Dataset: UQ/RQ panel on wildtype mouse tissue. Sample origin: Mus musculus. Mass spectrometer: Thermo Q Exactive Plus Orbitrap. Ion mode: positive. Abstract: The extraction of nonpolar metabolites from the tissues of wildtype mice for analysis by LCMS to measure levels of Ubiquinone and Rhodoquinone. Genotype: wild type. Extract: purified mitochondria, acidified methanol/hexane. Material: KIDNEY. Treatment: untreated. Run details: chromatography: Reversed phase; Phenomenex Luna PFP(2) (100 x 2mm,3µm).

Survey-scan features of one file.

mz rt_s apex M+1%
900.801 413 6.2e6 66
603.532 413 3.1e5 -
601.521 415 6.9e5 44
632.635 415 2.6e5 45
874.786 416 7.9e6 60
895.714 416 3.7e6 63
879.741 416 1.8e7 61
883.768 416 2.7e5 -
857.760 416 2.6e5 53
848.771 419 3.4e6 61
853.726 420 9.0e6 60
822.755 421 6.6e5 55
869.700 422 2.4e6 59
827.710 422 2.0e6 57
843.684 422 5.7e5 56
957.785 424 3.4e5 69
903.734 424 1.9e5 64
877.721 429 2.0e5 -
919.772 430 6.8e5 64
935.742 432 3.6e5 63
893.758 433 1.8e6 63
909.730 433 8.8e5 62
888.805 433 3.9e5 61
867.743 435 1.1e6 61
862.788 435 2.4e5 66
883.715 437 5.3e5 60
841.728 439 3.6e5 57
949.760 446 1.1e6 64
959.802 446 2.2e5 64
933.788 446 2.8e6 67
975.762 446 3.6e5 65
928.835 447 7.8e5 65
907.772 450 1.0e7 63
902.818 450 3.8e6 62
923.746 450 3.1e6 63
603.534 451 4.7e5 40
881.758 453 9.3e6 60
876.803 453 3.7e6 60
897.731 455 2.8e6 60
855.743 459 3.4e6 58
850.788 459 1.0e6 56
872.720 460 7.0e5 -
871.717 462 1.2e6 -
873.721 462 3.1e5 -
905.757 464 2.1e5 -
879.745 466 2.9e5 -
906.261 468 2.6e6 89
927.188 470 2.2e5 89
937.758 474 3.2e5 67
921.784 475 5.7e5 66
911.745 475 3.8e5 62
895.768 476 6.9e5 62
869.751 482 2.5e5 -
961.821 492 3.1e5 -
962.822 493 2.1e5 36
930.853 494 3.6e5 -
935.805 494 1.6e6 67
951.778 494 8.1e5 66
937.815 495 3.6e5 -
931.858 495 2.2e5 41
978.785 499 1.9e5 -
977.781 500 2.9e5 -
912.805 500 1.9e5 -
904.837 501 8.4e5 60
910.793 502 2.3e6 -
926.766 502 1.1e6 -
925.762 502 1.7e6 -
927.766 502 5.1e5 34
909.790 502 3.8e6 -
911.799 502 8.1e5 -
883.775 508 9.6e5 59
899.748 508 5.0e5 57
937.829 563 3.0e5 -
953.796 566 2.2e5 66
980.280 567 1.5e6 -
984.277 567 4.8e5 -
981.281 568 1.5e6 94
985.275 568 2.3e5 -
938.833 568 2.0e5 -
615.582 582 2.9e5 41
794.514 582 4.5e5 -
808.594 582 2.5e5 51
836.628 582 2.6e5 41
813.628 582 2.0e5 -
788.502 583 1.3e6 55
829.446 583 7.0e5 64
762.493 583 2.0e5 60
978.370 583 2.3e5 65
970.366 583 2.0e5 59
828.443 584 2.4e5 -
788.516 584 1.2e6 -
821.438 585 7.6e5 68
804.559 585 2.2e5 -
812.614 585 8.1e5 -
814.675 585 3.3e5 -
775.531 585 3.2e5 65
820.432 585 4.6e5 -
792.979 585 2.2e5 -
715.511 585 2.1e5 -
772.528 585 9.4e6 49
